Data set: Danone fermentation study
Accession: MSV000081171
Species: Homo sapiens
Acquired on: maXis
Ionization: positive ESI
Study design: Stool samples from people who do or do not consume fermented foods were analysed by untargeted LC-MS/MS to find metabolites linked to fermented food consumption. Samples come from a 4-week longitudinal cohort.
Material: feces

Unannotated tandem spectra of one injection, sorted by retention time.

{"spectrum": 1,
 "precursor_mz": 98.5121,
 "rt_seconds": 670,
 "ms2": {"74.952": 3,"84.951": 3,"86.009": 6,"87.004": 100,"87.039": 5,"89.965": 3,"90.949": 19,"95.012": 7,"96.009": 79,"97.010": 38}}

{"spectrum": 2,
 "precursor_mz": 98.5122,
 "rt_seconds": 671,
 "ms2": {"85.927": 5,"87.004": 85,"87.074": 6,"88.004": 7,"88.955": 5,"96.008": 100,"97.009": 14}}

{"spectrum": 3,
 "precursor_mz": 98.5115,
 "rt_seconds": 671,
 "ms2": {"77.999": 7,"80.967": 3,"86.008": 6,"86.919": 3,"87.004": 100,"88.930": 3,"90.011": 4,"90.948": 9,"96.010": 85,"97.010": 21}}

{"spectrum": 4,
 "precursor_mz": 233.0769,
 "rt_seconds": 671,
 "ms2": {"105.032": 10,"149.951": 4,"188.920": 3,"199.057": 4,"209.948": 4,"210.947": 4,"211.089": 5,"211.937": 12,"229.942": 6,"233.077": 100}}

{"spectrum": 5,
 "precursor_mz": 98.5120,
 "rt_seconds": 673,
 "ms2": {"74.935": 3,"78.001": 8,"87.005": 100,"87.045": 3,"88.003": 9,"90.947": 5,"91.990": 2,"96.009": 52,"97.011": 8}}

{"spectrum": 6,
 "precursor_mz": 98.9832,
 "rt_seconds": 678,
 "ms2": {"86.968": 6,"87.004": 100,"88.007": 11,"89.002": 7,"90.950": 6,"92.922": 4,"96.009": 59,"96.992": 6,"97.009": 12,"98.984": 90}}

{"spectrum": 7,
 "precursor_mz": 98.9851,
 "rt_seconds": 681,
 "ms2": {"87.005": 70,"96.010": 71,"96.889": 4,"98.983": 100}}

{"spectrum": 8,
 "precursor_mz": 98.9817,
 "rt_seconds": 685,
 "ms2": {"77.997": 6,"78.998": 6,"87.003": 41,"90.947": 9,"95.953": 3,"96.009": 26,"97.011": 9,"98.984": 100}}

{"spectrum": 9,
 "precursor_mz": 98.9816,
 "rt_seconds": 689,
 "ms2": {"87.004": 56,"88.022": 8,"96.009": 58,"96.104": 7,"98.985": 100}}

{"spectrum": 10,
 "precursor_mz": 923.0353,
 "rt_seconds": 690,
 "ms2": {"247.934": 21,"250.913": 24,"321.929": 30,"433.939": 30,"453.941": 20,"565.964": 36,"677.973": 57,"678.980": 19,"789.993": 100,"790.991": 24}}

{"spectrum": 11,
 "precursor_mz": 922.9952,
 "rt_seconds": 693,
 "ms2": {"185.947": 19,"233.076": 16,"247.932": 36,"250.909": 21,"321.932": 16,"545.960": 20,"565.963": 35,"677.977": 72,"789.989": 100,"790.995": 26}}

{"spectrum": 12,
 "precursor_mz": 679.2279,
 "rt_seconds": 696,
 "ms2": {"149.071": 8,"215.023": 8,"251.125": 7,"337.108": 44,"338.104": 11,"365.139": 100,"366.092": 13,"366.137": 34,"367.126": 9,"467.028": 7}}

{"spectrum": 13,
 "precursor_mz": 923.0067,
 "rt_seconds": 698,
 "ms2": {"247.933": 11,"321.931": 21,"339.936": 15,"563.960": 11,"565.964": 13,"677.972": 44,"678.975": 17,"789.990": 81,"790.986": 12,"923.014": 100}}

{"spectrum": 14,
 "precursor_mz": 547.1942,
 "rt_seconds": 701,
 "ms2": {"105.041": 5,"133.961": 4,"233.078": 11,"337.102": 100,"338.106": 19,"428.917": 6,"497.969": 4,"519.299": 5,"523.115": 5,"536.991": 6}}

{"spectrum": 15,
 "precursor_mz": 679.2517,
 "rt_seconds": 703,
 "ms2": {"337.106": 75,"339.110": 20,"365.133": 100,"365.355": 15,"366.148": 12,"404.817": 10,"408.489": 12,"424.840": 11,"565.711": 15,"593.438": 10}}

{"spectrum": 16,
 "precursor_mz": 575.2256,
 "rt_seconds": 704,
 "ms2": {"259.077": 7,"261.107": 48,"262.118": 12,"337.103": 100,"338.113": 13,"365.130": 74,"410.861": 8,"472.777": 8,"472.873": 8,"507.205": 7}}

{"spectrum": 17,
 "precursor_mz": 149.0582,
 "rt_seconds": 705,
 "ms2": {"77.039": 2,"104.010": 2,"105.033": 23,"109.100": 2,"122.025": 2,"122.956": 2,"122.969": 2,"135.108": 2,"149.060": 100}}

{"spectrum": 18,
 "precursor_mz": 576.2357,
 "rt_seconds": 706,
 "ms2": {"261.107": 58,"262.112": 28,"337.104": 100,"338.068": 10,"338.108": 11,"365.136": 41,"366.140": 11,"470.989": 13,"487.904": 9,"542.889": 10}}

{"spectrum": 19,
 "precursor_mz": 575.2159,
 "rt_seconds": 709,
 "ms2": {"261.110": 32,"262.112": 11,"337.105": 100,"338.118": 17,"365.133": 37,"366.146": 13,"496.211": 7,"528.308": 6,"541.671": 6,"560.762": 7}}

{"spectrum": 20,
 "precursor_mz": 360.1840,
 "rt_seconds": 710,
 "ms2": {"105.033": 17,"106.036": 12,"163.046": 6,"163.074": 100,"272.899": 9,"285.847": 6,"289.923": 7,"327.886": 7,"339.256": 8,"343.869": 7}}

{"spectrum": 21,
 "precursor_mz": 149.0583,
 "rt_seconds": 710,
 "ms2": {"85.029": 1,"105.033": 24,"106.039": 1,"108.915": 1,"118.924": 1,"127.993": 3,"132.000": 1,"135.105": 1,"146.995": 1,"149.059": 100}}

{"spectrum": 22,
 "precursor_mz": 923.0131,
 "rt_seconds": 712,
 "ms2": {"245.934": 13,"247.934": 17,"321.930": 35,"433.936": 12,"545.961": 11,"565.971": 14,"677.973": 70,"789.989": 64,"790.978": 16,"923.013": 100}}

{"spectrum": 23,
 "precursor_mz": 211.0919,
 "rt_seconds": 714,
 "ms2": {"105.034": 42,"123.043": 3,"149.060": 100,"150.061": 20,"162.007": 7,"170.909": 4,"177.111": 4,"193.933": 7,"195.117": 4,"211.092": 8}}

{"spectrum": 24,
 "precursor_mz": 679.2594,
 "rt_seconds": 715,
 "ms2": {"326.806": 6,"337.104": 66,"338.104": 11,"365.136": 100,"366.142": 24,"382.943": 5,"449.910": 5,"464.660": 7,"518.890": 7,"573.095": 8}}

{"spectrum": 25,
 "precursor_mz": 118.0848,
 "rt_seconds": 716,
 "ms2": {"77.927": 7,"113.961": 8,"118.085": 100}}

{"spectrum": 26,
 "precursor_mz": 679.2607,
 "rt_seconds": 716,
 "ms2": {"129.052": 7,"337.070": 9,"337.103": 61,"338.107": 13,"338.829": 6,"364.883": 7,"365.031": 8,"365.135": 100,"366.142": 20,"484.932": 8}}

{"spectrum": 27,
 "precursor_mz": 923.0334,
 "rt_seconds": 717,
 "ms2": {"245.938": 27,"247.932": 16,"321.931": 44,"341.937": 24,"433.944": 14,"563.964": 15,"565.961": 32,"677.973": 100,"789.994": 84,"790.991": 14}}

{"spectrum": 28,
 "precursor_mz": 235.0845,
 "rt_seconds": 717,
 "ms2": {"118.923": 33,"137.134": 51,"176.083": 29,"179.110": 27,"191.024": 40,"194.984": 34,"211.943": 100,"217.106": 41,"233.077": 27,"235.084": 27}}

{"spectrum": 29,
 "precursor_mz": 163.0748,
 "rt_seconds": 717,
 "ms2": {"77.039": 4,"84.958": 5,"95.049": 5,"105.033": 43,"117.982": 7,"127.040": 6,"131.050": 5,"139.982": 15,"140.970": 4,"163.073": 100}}

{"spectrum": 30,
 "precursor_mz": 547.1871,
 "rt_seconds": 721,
 "ms2": {"115.962": 4,"154.997": 4,"233.076": 16,"331.852": 3,"337.103": 100,"338.108": 18,"339.112": 6,"372.039": 3,"462.815": 3,"526.984": 5}}

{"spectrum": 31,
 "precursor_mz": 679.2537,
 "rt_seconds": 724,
 "ms2": {"337.106": 73,"338.051": 7,"338.103": 17,"365.057": 8,"365.139": 100,"366.141": 21,"427.839": 7,"443.056": 7,"512.866": 11,"588.721": 6}}

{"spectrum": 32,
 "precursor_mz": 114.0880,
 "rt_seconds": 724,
 "ms2": {"90.948": 100,"100.943": 7,"108.956": 17,"114.091": 70}}

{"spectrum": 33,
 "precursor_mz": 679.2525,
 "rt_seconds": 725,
 "ms2": {"337.105": 79,"338.112": 17,"365.138": 100,"366.141": 32,"371.977": 7,"536.899": 6,"557.869": 6,"583.665": 7,"633.724": 8,"676.815": 6}}

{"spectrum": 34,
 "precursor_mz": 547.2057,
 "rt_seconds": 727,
 "ms2": {"149.059": 8,"197.006": 4,"233.077": 11,"234.082": 4,"335.024": 3,"336.200": 4,"337.103": 100,"338.104": 18,"376.874": 4,"390.076": 3}}

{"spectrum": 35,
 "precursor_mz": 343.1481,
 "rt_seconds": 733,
 "ms2": {"105.032": 35,"106.041": 5,"163.074": 100,"164.042": 5,"164.078": 18,"193.048": 5,"209.050": 4,"284.839": 5,"295.191": 6,"341.199": 6}}

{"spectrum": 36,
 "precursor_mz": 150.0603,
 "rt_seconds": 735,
 "ms2": {"95.048": 9,"97.030": 6,"105.034": 100,"108.068": 11,"122.020": 19,"135.102": 16,"136.106": 8,"144.959": 6,"148.114": 8}}

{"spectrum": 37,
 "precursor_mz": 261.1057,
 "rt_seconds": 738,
 "ms2": {"121.104": 100,"142.949": 62,"145.099": 49,"149.061": 49,"190.170": 73,"200.989": 76,"219.030": 46,"243.192": 49,"259.213": 87}}

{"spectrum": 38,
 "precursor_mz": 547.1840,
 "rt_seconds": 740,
 "ms2": {"212.983": 2,"233.031": 3,"233.082": 16,"272.233": 2,"337.104": 100,"338.107": 22,"372.878": 3,"407.357": 3,"490.480": 3,"505.899": 3}}

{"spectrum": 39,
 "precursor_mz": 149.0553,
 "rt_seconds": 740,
 "ms2": {"105.033": 15,"126.972": 1,"131.001": 1,"134.096": 1,"135.104": 1,"138.000": 1,"149.059": 100}}

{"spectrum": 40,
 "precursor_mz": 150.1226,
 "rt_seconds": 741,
 "ms2": {"87.041": 9,"105.034": 100,"109.098": 11,"117.039": 12,"126.977": 12,"128.993": 20,"132.002": 9,"135.106": 54,"136.051": 12}}

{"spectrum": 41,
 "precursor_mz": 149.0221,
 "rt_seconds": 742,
 "ms2": {"80.947": 6,"84.958": 5,"95.043": 4,"105.034": 100,"107.080": 5,"122.007": 6,"128.967": 6,"131.997": 5,"134.095": 7,"135.104": 11}}

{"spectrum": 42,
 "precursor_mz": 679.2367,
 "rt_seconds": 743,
 "ms2": {"242.841": 7,"329.001": 10,"337.103": 76,"338.114": 8,"365.136": 100,"366.137": 41,"537.909": 8,"547.336": 9,"571.931": 7,"603.868": 7}}

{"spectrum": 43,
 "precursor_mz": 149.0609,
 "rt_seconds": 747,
 "ms2": {"78.086": 1,"105.032": 17,"106.041": 1,"106.988": 1,"116.964": 1,"132.003": 1,"135.109": 1,"145.019": 1,"147.056": 1,"149.060": 100}}

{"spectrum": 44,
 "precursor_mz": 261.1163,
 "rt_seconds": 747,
 "ms2": {"99.043": 45,"105.034": 47,"115.056": 68,"154.942": 53,"207.104": 53,"220.925": 95,"226.149": 71,"230.069": 76,"239.869": 63,"255.992": 100}}

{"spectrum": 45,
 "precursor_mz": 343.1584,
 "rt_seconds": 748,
 "ms2": {"105.032": 12,"106.035": 5,"130.124": 5,"163.075": 100,"164.077": 14,"285.069": 5,"289.909": 4,"313.129": 5,"327.211": 4,"330.690": 6}}

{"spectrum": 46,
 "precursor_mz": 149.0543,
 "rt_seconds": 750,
 "ms2": {"105.034": 100,"106.034": 7,"122.021": 6}}

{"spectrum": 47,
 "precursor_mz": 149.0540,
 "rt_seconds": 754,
 "ms2": {"105.034": 100,"106.024": 5,"129.954": 7,"132.001": 6,"135.101": 8}}

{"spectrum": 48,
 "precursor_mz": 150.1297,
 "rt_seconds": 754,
 "ms2": {"77.040": 6,"81.040": 7,"105.033": 49,"118.033": 4,"132.002": 5,"134.095": 4,"135.101": 12,"135.965": 3,"150.126": 100}}

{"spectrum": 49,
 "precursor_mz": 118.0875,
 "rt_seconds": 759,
 "ms2": {"76.934": 7,"86.004": 7,"118.086": 100}}

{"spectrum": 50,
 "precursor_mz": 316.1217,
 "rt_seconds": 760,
 "ms2": {"105.034": 10,"149.059": 100,"150.064": 17}}

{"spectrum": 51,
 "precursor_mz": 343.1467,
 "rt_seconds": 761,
 "ms2": {"105.032": 33,"106.038": 5,"163.075": 100,"164.074": 11,"236.958": 5,"248.998": 5,"249.047": 4,"273.935": 5,"285.064": 6,"341.268": 4}}

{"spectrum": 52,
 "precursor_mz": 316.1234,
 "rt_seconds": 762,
 "ms2": {"105.033": 11,"149.059": 100,"150.062": 12}}

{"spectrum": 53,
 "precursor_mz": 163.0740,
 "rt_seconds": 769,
 "ms2": {"105.034": 28,"108.982": 4,"115.969": 7,"117.979": 5,"139.975": 5,"163.076": 100}}

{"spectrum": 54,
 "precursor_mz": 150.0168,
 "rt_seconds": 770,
 "ms2": {"93.858": 26,"105.035": 100,"128.009": 15,"130.046": 27,"132.002": 45,"134.098": 16,"135.111": 20,"140.175": 25,"146.021": 16,"150.014": 33}}

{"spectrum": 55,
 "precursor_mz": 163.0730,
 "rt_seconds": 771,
 "ms2": {"95.037": 9,"105.034": 28,"106.042": 6,"118.969": 5,"130.940": 9,"139.977": 8,"163.074": 100}}

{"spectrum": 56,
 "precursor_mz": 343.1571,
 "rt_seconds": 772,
 "ms2": {"105.032": 21,"127.076": 6,"149.060": 7,"163.075": 100,"164.081": 15,"211.932": 5,"212.984": 4,"242.964": 5,"312.202": 6,"341.268": 5}}

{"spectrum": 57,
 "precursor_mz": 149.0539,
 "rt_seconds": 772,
 "ms2": {"99.004": 5,"105.034": 100,"140.949": 14}}

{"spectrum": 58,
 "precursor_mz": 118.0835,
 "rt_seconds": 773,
 "ms2": {"95.027": 13,"118.087": 100}}

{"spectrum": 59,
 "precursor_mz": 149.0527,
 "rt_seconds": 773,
 "ms2": {"77.039": 6,"95.049": 17,"103.973": 5,"105.033": 100,"106.999": 6,"135.105": 14}}

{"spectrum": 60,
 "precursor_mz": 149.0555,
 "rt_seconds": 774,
 "ms2": {"85.029": 1,"91.054": 1,"105.033": 15,"135.099": 1,"149.059": 100}}
